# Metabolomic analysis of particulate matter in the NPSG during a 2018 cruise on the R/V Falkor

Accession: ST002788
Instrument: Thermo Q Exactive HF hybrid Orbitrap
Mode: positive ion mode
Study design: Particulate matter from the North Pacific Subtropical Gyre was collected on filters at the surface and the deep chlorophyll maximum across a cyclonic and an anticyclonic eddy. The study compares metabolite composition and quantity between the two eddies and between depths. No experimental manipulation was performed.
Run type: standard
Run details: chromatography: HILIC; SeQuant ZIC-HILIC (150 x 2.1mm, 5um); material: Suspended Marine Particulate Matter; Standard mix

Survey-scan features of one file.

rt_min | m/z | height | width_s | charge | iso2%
10.27 | 376.233 | 5.6e4 | 9 | - | -
10.27 | 312.016 | 4.7e4 | 13 | - | -
10.27 | 320.170 | 4.2e4 | 9 | - | -
10.27 | 649.882 | 4.0e4 | 10 | - | -
10.29 | 136.112 | 5.1e4 | 40 | - | -
10.30 | 227.310 | 5.6e4 | 4 | - | -
10.30 | 132.966 | 4.2e4 | 10 | - | -
10.30 | 395.008 | 4.0e4 | 22 | - | -
10.30 | 96.958 | 3.9e4 | 12 | - | -
10.32 | 68.050 | 1.1e5 | 11 | - | -
10.32 | 93.045 | 1.0e5 | 15 | - | -
10.33 | 197.154 | 4.5e4 | 30 | - | -
10.33 | 167.061 | 4.3e4 | 32 | - | -
10.33 | 151.123 | 4.3e4 | 5 | - | -
10.33 | 246.134 | 4.3e4 | 5 | - | -
10.35 | 114.103 | 5.7e4 | 8 | - | -
10.35 | 410.971 | 5.0e4 | 59 | - | -
10.35 | 157.074 | 4.9e4 | 12 | - | -
10.35 | 232.119 | 3.2e4 | 7 | - | -
10.36 | 111.067 | 5.6e4 | 24 | - | -
10.36 | 294.078 | 4.8e4 | 7 | - | -
10.36 | 178.123 | 4.1e4 | 12 | - | -
10.36 | 275.091 | 4.1e4 | 8 | - | -
10.36 | 187.144 | 4.0e4 | 19 | - | -
10.36 | 163.098 | 3.9e4 | 7 | - | -
10.36 | 138.066 | 3.8e4 | 7 | - | -
10.36 | 302.196 | 3.7e4 | 13 | - | -
10.36 | 238.086 | 3.6e4 | 9 | - | -
10.36 | 313.143 | 3.3e4 | 9 | - | -
10.38 | 480.940 | 5.8e4 | 8 | - | -
10.38 | 184.073 | 5.1e4 | 13 | - | -
10.38 | 96.056 | 4.8e4 | 13 | - | -
10.38 | 199.992 | 3.6e4 | 7 | - | -
10.39 | 75.100 | 4.6e4 | 6 | - | -
10.39 | 157.170 | 4.1e4 | 6 | - | -
10.41 | 183.032 | 1.0e5 | 33 | - | -
10.41 | 255.159 | 6.7e4 | 162 | - | -
10.41 | 225.038 | 6.1e4 | 26 | - | -
10.41 | 284.106 | 5.3e4 | 9 | - | -
10.41 | 180.102 | 4.9e4 | 38 | - | -
10.41 | 184.057 | 4.7e4 | 65 | - | -
10.41 | 202.180 | 4.6e4 | 39 | - | -
10.41 | 90.526 | 4.5e4 | 5 | - | -
10.41 | 218.139 | 4.5e4 | 25 | - | -
10.41 | 336.326 | 4.5e4 | 25 | - | -
10.41 | 119.069 | 4.3e4 | 15 | - | -
10.41 | 267.159 | 3.6e4 | 5 | - | -
10.42 | 315.999 | 8.9e4 | 10 | - | -
10.42 | 362.084 | 7.9e4 | 10 | - | -
10.42 | 226.034 | 5.6e4 | 43 | - | -
10.42 | 301.165 | 4.2e4 | 7 | - | -
10.42 | 192.954 | 3.3e4 | 5 | - | -
10.44 | 189.076 | 4.4e4 | 10 | - | -
10.44 | 129.066 | 4.0e4 | 12 | - | -
10.47 | 121.065 | 5.0e4 | 27 | - | -
10.48 | 203.036 | 3.4e4 | 6 | - | -
10.48 | 230.102 | 3.3e4 | 5 | - | -
10.50 | 437.560 | 9.0e4 | 16 | - | -
10.50 | 149.096 | 6.2e4 | 57 | - | -
10.50 | 253.143 | 5.7e4 | 12 | - | -
10.50 | 83.039 | 5.4e4 | 21 | - | -
10.50 | 128.082 | 5.1e4 | 15 | - | -
10.50 | 100.040 | 3.7e4 | 19 | - | -
10.51 | 108.056 | 4.6e4 | 31 | - | -
10.51 | 129.091 | 4.5e4 | 23 | - | -
10.51 | 114.103 | 4.4e4 | 13 | - | -
10.51 | 151.098 | 4.4e4 | 30 | - | -
10.51 | 126.078 | 3.6e4 | 8 | - | -
10.51 | 72.045 | 3.5e4 | 5 | - | -
10.53 | 112.087 | 6.6e4 | 14 | - | -
10.53 | 267.159 | 5.3e4 | 8 | - | -
10.53 | 269.138 | 5.0e4 | 22 | - | -
10.53 | 123.964 | 5.0e4 | 82 | - | -
10.53 | 144.113 | 4.7e4 | 9 | - | -
10.53 | 133.101 | 4.4e4 | 19 | - | -
10.53 | 63.058 | 3.2e4 | 7 | - | -
10.53 | 140.107 | 3.0e4 | 9 | - | -
10.53 | 130.933 | 3.0e4 | 5 | - | -
10.54 | 137.984 | 4.3e4 | 6 | - | -
10.54 | 80.980 | 4.2e4 | 13 | - | -
10.56 | 480.940 | 4.3e4 | 5 | - | -
10.56 | 122.940 | 3.9e4 | 21 | - | -
10.57 | 169.050 | 5.3e4 | 43 | - | -
10.57 | 152.107 | 4.0e4 | 14 | - | -
10.57 | 148.087 | 3.6e4 | 14 | - | -
10.57 | 185.033 | 3.4e4 | 9 | - | -
10.59 | 283.154 | 4.3e4 | 16 | - | -
10.59 | 264.068 | 4.1e4 | 5 | - | -
10.59 | 169.122 | 4.0e4 | 26 | - | -
10.59 | 167.093 | 4.0e4 | 10 | - | -
10.59 | 88.051 | 3.0e4 | 12 | - | -
10.60 | 280.999 | 5.7e4 | 9 | - | -
10.60 | 60.058 | 4.8e4 | 12 | - | -
10.60 | 332.207 | 4.0e4 | 13 | - | -
10.62 | 93.041 | 6.2e4 | 55 | - | -
10.62 | 244.154 | 5.5e4 | 44 | - | -
10.62 | 202.040 | 5.0e4 | 28 | - | -
10.62 | 274.274 | 3.7e4 | 10 | - | -
10.63 | 455.962 | 6.4e4 | 200 | - | -
10.63 | 241.004 | 5.1e4 | 22 | - | -
10.65 | 502.915 | 8.2e4 | 85 | - | -
10.65 | 413.987 | 6.7e4 | 76 | - | -
10.65 | 186.112 | 5.2e4 | 24 | - | -
10.65 | 131.070 | 5.1e4 | 38 | - | -
10.65 | 852.142 | 4.7e4 | 24 | - | -
10.65 | 278.211 | 4.6e4 | 5 | - | -
10.65 | 223.133 | 4.2e4 | 14 | - | -
10.65 | 649.883 | 3.8e4 | 7 | - | -
10.65 | 440.996 | 3.7e4 | 6 | - | -
10.66 | 166.086 | 5.9e4 | 130 | - | -
10.66 | 112.087 | 5.3e4 | 12 | - | -
10.66 | 227.309 | 4.4e4 | 16 | - | -
10.66 | 74.531 | 4.3e4 | 7 | - | -
10.66 | 223.096 | 4.3e4 | 36 | - | -
10.66 | 163.098 | 4.3e4 | 15 | - | -
10.66 | 223.021 | 3.4e4 | 5 | - | -
10.68 | 330.115 | 6.2e4 | 12 | - | -
10.68 | 171.959 | 3.8e4 | 20 | - | -
10.69 | 647.883 | 4.9e4 | 44 | - | -
10.69 | 150.091 | 4.5e4 | 33 | - | -
10.69 | 370.963 | 3.6e4 | 15 | - | -
10.71 | 232.154 | 5.6e4 | 58 | - | -
10.71 | 97.040 | 5.4e4 | 74 | - | -
10.71 | 168.102 | 4.4e4 | 5 | - | -
10.71 | 350.217 | 4.3e4 | 16 | - | -
10.71 | 85.077 | 4.0e4 | 7 | - | -
10.71 | 105.045 | 3.7e4 | 11 | - | -
10.71 | 149.082 | 3.7e4 | 15 | - | -
10.71 | 122.940 | 3.6e4 | 8 | - | -
10.72 | 152.128 | 4.8e4 | 6 | - | -
10.72 | 285.170 | 4.1e4 | 20 | - | -
10.72 | 222.149 | 3.7e4 | 7 | - | -
10.74 | 376.233 | 4.5e4 | 25 | - | -
10.75 | 289.984 | 4.3e4 | 26 | - | -
10.75 | 112.087 | 4.2e4 | 19 | - | -
10.75 | 395.008 | 3.9e4 | 10 | - | -
10.77 | 161.096 | 5.3e4 | 9 | - | -
10.77 | 189.076 | 3.5e4 | 10 | - | -
10.78 | 183.036 | 9.4e4 | 52 | - | -
10.78 | 255.123 | 6.3e4 | 34 | - | -
10.78 | 253.143 | 6.0e4 | 14 | - | -
10.78 | 163.075 | 5.2e4 | 35 | - | -
10.78 | 211.097 | 4.8e4 | 12 | - | -
10.78 | 100.040 | 3.8e4 | 17 | - | -
10.80 | 320.109 | 8.3e4 | 14 | - | -
10.80 | 129.091 | 4.6e4 | 4 | - | -
10.81 | 171.076 | 7.4e4 | 15 | - | -
10.81 | 74.033 | 5.2e4 | 14 | - | -
10.81 | 138.103 | 4.5e4 | 34 | - | -
10.81 | 139.087 | 4.0e4 | 22 | - | -
10.81 | 169.134 | 3.9e4 | 22 | - | -
10.81 | 108.056 | 3.8e4 | 14 | - | -
10.81 | 146.118 | 3.3e4 | 13 | - | -
10.84 | 85.029 | 7.0e4 | 13 | - | -
10.84 | 365.105 | 6.7e4 | 12 | - | -
10.84 | 167.093 | 4.1e4 | 5 | - | -
10.84 | 174.113 | 3.9e4 | 10 | - | -
10.84 | 183.160 | 3.1e4 | 12 | - | -
10.86 | 127.039 | 7.7e4 | 15 | - | -
10.86 | 325.113 | 6.0e4 | 12 | - | -
10.86 | 285.030 | 5.3e4 | 62 | - | -
10.86 | 245.051 | 5.0e4 | 11 | - | -
10.86 | 102.128 | 4.2e4 | 14 | - | -
10.89 | 97.029 | 6.6e4 | 12 | - | -
10.89 | 145.049 | 6.5e4 | 19 | - | -
10.89 | 480.940 | 5.2e4 | 10 | - | -
10.89 | 289.000 | 4.9e4 | 19 | - | -
10.89 | 153.077 | 4.0e4 | 27 | - | -
10.89 | 302.196 | 3.9e4 | 18 | - | -
10.90 | 366.095 | 5.5e4 | 12 | - | -
10.90 | 151.098 | 4.4e4 | 8 | - | -
10.90 | 131.070 | 3.9e4 | 7 | - | -
10.90 | 133.101 | 3.1e4 | 12 | - | -
10.92 | 83.039 | 6.2e4 | 22 | - | -
10.92 | 229.016 | 5.5e4 | 103 | - | -
10.92 | 543.941 | 5.3e4 | 55 | - | -
10.92 | 350.217 | 4.3e4 | 26 | - | -
10.92 | 271.154 | 3.7e4 | 14 | - | -
10.92 | 104.908 | 3.1e4 | 9 | - | -
10.93 | 108.081 | 4.8e4 | 25 | - | -
10.93 | 185.033 | 4.1e4 | 10 | - | -
10.93 | 167.093 | 4.0e4 | 6 | - | -
10.93 | 301.164 | 3.7e4 | 11 | - | -
10.93 | 247.167 | 3.3e4 | 13 | - | -
10.93 | 152.128 | 3.2e4 | 7 | - | -
10.95 | 768.122 | 7.5e4 | 31 | - | -
10.95 | 105.069 | 5.5e4 | 4 | - | -
10.95 | 89.060 | 3.6e4 | 13 | - | -
10.96 | 364.233 | 6.1e4 | 43 | - | -
10.96 | 143.070 | 4.6e4 | 7 | - | -
10.96 | 149.060 | 4.5e4 | 22 | - | -
10.98 | 87.056 | 9.6e4 | 22 | - | -
10.98 | 137.056 | 8.3e4 | 177 | - | -
10.98 | 90.526 | 6.5e4 | 5 | - | -
10.98 | 222.057 | 5.9e4 | 109 | - | -
10.98 | 128.118 | 5.0e4 | 42 | - | -
10.98 | 156.102 | 4.5e4 | 7 | - | -
10.98 | 269.138 | 4.2e4 | 10 | - | -
10.98 | 138.066 | 3.6e4 | 24 | - | -
10.98 | 222.149 | 3.6e4 | 8 | - | -
